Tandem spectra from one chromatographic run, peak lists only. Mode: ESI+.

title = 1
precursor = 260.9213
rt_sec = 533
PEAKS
62.9283|100
64.9262|44
67.0530|7
69.0691|8
71.0850|6
72.9363|6
73.0279|6
77.0376|10
79.0538|5
81.0686|7
84.9589|31
87.0426|11
89.0588|25
91.0534|7
93.0687|5
133.0846|6
140.9157|8
214.9153|15
//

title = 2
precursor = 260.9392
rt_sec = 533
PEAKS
62.9283|100
64.9261|47
67.0531|6
70.0649|11
71.0488|5
72.9358|10
73.0275|7
77.0384|12
79.0534|6
80.0535|8
84.9589|24
87.0434|8
89.0588|30
91.0545|8
95.0844|5
133.0846|6
140.9163|11
214.9160|14
//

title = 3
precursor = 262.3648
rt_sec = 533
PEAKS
62.9283|100
64.9263|41
65.0371|7
67.0530|6
69.0686|8
70.0647|6
72.9359|11
73.0276|9
77.0376|13
79.0533|9
81.0684|8
84.9590|26
87.0424|7
89.0590|33
91.0534|7
133.0851|10
140.9151|9
214.9155|14
//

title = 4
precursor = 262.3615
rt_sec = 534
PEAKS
62.9283|100
64.9267|47
65.0378|6
67.0539|8
69.0686|8
70.0649|9
71.0482|6
72.9368|12
73.0270|8
77.0380|8
79.0536|7
84.9587|20
87.0432|10
89.0584|26
91.0529|6
133.0854|6
140.9155|7
214.9157|13
//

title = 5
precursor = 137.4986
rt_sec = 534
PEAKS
62.9284|100
64.9264|43
65.0383|5
67.0531|6
69.0686|8
70.0642|8
71.0493|6
71.0850|6
71.9293|6
72.9367|10
73.0274|8
77.0372|12
79.0535|5
80.0503|6
84.9585|20
87.0439|11
89.0591|25
91.0537|5
//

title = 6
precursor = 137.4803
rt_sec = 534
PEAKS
62.9283|100
64.9265|43
67.0536|7
69.0692|6
70.0640|7
72.9362|13
73.0278|10
77.0372|14
78.0434|5
79.0533|10
81.0685|5
83.0839|4
84.9586|21
87.0432|8
89.0591|28
91.0536|8
93.0673|4
133.0836|9
//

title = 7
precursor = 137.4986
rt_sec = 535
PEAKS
62.9284|100
64.9262|36
65.0378|5
67.0527|8
69.0682|5
70.0637|6
71.0484|6
71.0845|4
72.9358|8
73.0279|9
77.0373|7
79.0532|7
81.0687|5
84.9583|17
87.0433|9
89.0590|23
91.0539|4
133.0839|7
//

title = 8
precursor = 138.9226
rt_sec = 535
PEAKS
62.9284|100
64.9260|45
65.0377|4
67.0538|5
69.0699|4
70.0639|7
71.0490|4
71.9274|5
72.9362|7
73.0279|9
77.0382|13
79.0536|5
81.0687|6
84.9591|16
87.0433|7
89.0593|25
91.0526|8
133.0854|5
//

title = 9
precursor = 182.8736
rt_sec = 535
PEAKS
62.9283|100
64.9263|41
65.0379|6
69.0684|6
70.0646|7
71.9277|5
72.9362|8
73.0273|8
77.0378|13
79.0536|7
81.0685|6
84.9591|17
87.0433|8
89.0586|24
91.0531|6
95.0835|3
133.0845|5
140.9161|4
//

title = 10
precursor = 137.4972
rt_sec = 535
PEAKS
60.0800|4
62.9282|100
64.9264|34
67.0538|8
70.0647|6
71.0478|4
71.0846|5
72.9367|8
73.0274|6
77.0376|9
79.0537|4
81.0699|5
84.9589|16
87.0431|8
89.0593|17
91.0534|6
95.0849|4
133.0836|7
//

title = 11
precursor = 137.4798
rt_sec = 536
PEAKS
60.0440|4
62.9284|100
64.9262|45
65.0378|5
67.0531|7
70.0639|7
71.9286|5
72.9361|9
73.0279|5
77.0376|12
79.0534|5
81.0687|5
84.9591|13
87.0431|6
89.0591|18
90.9748|4
91.0538|9
133.0839|5
//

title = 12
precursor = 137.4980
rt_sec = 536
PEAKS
62.9283|100
64.9262|50
65.0380|7
67.0533|7
70.0640|6
71.0483|5
71.0851|5
72.9365|13
73.0277|8
77.0377|13
79.0526|6
84.9590|20
87.0429|9
89.0587|20
91.0533|4
93.0693|5
95.0833|5
133.0838|7
//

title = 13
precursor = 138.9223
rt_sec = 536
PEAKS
62.9284|100
64.9264|40
67.0544|7
69.0697|4
70.0646|6
71.9285|6
72.9364|5
73.0283|4
77.0376|12
79.0536|6
80.0512|4
81.0687|5
84.9590|9
87.0427|8
89.0588|20
91.0534|8
93.0678|4
95.0843|4
//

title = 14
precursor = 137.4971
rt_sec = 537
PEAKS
60.0799|5
62.9284|100
64.9266|35
65.0381|5
67.0526|5
69.0697|5
71.0478|4
71.9286|6
72.9362|12
73.0275|9
77.0377|12
79.0537|7
80.0511|4
84.9582|16
87.0432|5
89.0588|17
91.0531|6
133.0853|6
//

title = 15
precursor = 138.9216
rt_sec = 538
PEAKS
62.9284|100
64.9261|38
65.0386|5
67.0541|5
69.0680|9
70.0649|8
71.9277|5
72.9363|10
73.0277|6
77.0378|12
79.0537|7
81.0697|6
84.9597|9
87.0441|3
89.0590|19
91.0531|8
107.0490|5
133.0848|5
//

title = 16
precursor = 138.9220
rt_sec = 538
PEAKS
62.9284|100
64.9265|33
65.0378|4
67.0532|5
69.0699|4
70.0641|5
71.9289|4
72.9358|11
73.0280|6
73.0642|4
77.0371|8
79.0533|6
81.0667|3
84.9582|11
87.0435|6
89.0594|11
91.0532|6
105.0676|4
//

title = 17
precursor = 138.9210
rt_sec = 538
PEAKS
62.9284|100
64.9268|43
65.0383|5
67.0530|6
69.0695|6
70.0643|10
71.0486|5
71.9284|5
72.9365|7
73.0281|7
77.0372|12
79.0532|11
81.0678|5
84.9588|12
87.0432|6
89.0586|14
91.0539|7
133.0840|5
//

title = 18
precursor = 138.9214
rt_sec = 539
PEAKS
62.9283|100
64.9263|42
65.0374|7
67.0532|6
68.0489|7
69.0685|5
70.0650|7
71.0483|6
72.9365|9
77.0376|12
79.0532|5
81.0698|6
84.9598|12
89.0588|20
90.9750|5
91.0532|6
95.0855|5
133.0847|6
//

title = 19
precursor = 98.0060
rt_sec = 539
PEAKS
62.9285|100
64.9267|46
65.0389|5
67.0534|5
69.0695|5
70.0657|6
71.0485|6
71.9278|5
72.9363|6
73.0276|7
77.0380|14
79.0527|5
81.0690|6
84.9590|11
87.0424|8
89.0592|14
91.0537|6
95.0838|5
//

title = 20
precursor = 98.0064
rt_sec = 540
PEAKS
62.9283|100
64.9262|40
65.0376|3
67.0530|8
67.9342|3
69.0683|4
70.0637|3
71.0493|6
72.9358|14
77.0375|11
79.0539|7
80.0522|4
84.9591|11
87.0432|5
89.0585|12
90.9755|6
91.0526|7
95.0841|5
//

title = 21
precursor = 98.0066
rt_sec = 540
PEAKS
62.9283|100
64.9264|41
65.0374|5
67.0537|7
69.0692|4
70.0629|4
71.0482|4
71.9284|4
72.9362|9
73.0272|4
77.0377|10
79.0533|6
80.0496|3
81.0678|4
84.9595|8
89.0585|14
90.9757|5
91.0544|5
//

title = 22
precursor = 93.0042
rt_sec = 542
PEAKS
62.9285|100
64.9265|43
67.0529|7
71.0483|6
71.9276|6
72.9357|7
77.0378|12
79.0539|6
84.9592|7
89.0589|9
90.9772|6
91.0533|7
//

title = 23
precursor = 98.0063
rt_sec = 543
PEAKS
62.9283|100
64.9263|40
65.0383|6
67.0539|3
69.0690|4
71.9286|6
72.9359|6
77.0383|11
79.0533|6
80.0481|5
84.9585|7
89.0586|9
90.9753|6
91.0535|8
//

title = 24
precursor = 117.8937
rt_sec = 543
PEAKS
62.9281|100
64.9259|43
65.0381|5
67.9339|5
68.0497|4
70.0644|5
71.0482|5
71.9295|5
72.9360|9
73.0277|4
77.0378|11
79.0524|5
81.0690|4
84.9584|7
89.0587|10
90.9761|7
91.0540|9
93.0690|4
//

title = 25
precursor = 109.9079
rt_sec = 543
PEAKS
62.9284|100
64.9262|45
65.0378|7
69.0692|4
71.0497|5
71.9286|4
72.9359|11
77.0377|13
79.0530|5
84.9592|8
87.0424|4
89.0594|7
90.9745|6
91.0532|10
94.0640|4
97.0626|5
105.0679|5
//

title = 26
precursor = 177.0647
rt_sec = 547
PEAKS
62.9283|100
64.9264|41
65.0378|5
71.0483|4
72.9360|11
77.0383|13
79.0541|6
80.0485|4
84.9593|4
89.0589|6
90.9762|4
91.0537|9
//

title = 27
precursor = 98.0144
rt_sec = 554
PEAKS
62.9283|100
64.9260|46
65.0373|6
67.0534|4
72.9360|13
77.0376|17
79.0533|5
84.9590|5
90.9757|9
91.0532|4
//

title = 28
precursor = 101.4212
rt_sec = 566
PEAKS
62.9284|100
64.9267|42
67.0534|7
72.9351|6
77.0381|16
79.0516|7
89.0585|7
90.9754|8
91.0529|5
//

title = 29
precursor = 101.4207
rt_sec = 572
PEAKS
62.9282|100
64.9261|40
65.0374|5
72.9367|8
73.0281|4
77.0372|17
79.0541|6
84.9580|7
91.0523|7
//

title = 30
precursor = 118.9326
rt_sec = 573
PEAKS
62.9283|100
64.9265|44
69.0683|5
72.9357|8
77.0376|13
90.9757|7
91.0532|5
//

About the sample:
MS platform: 6540 Q-TOF LC/MS
Preparation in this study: Purified toxin standards analysed by reverse-phase LC-MS/MS on an Agilent 6540 Q-TOF.
Run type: standard
Material: gambierone
Data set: MetaboLights MTBLS599 - GNPS Marine toxins spectral database for dereplication purpose
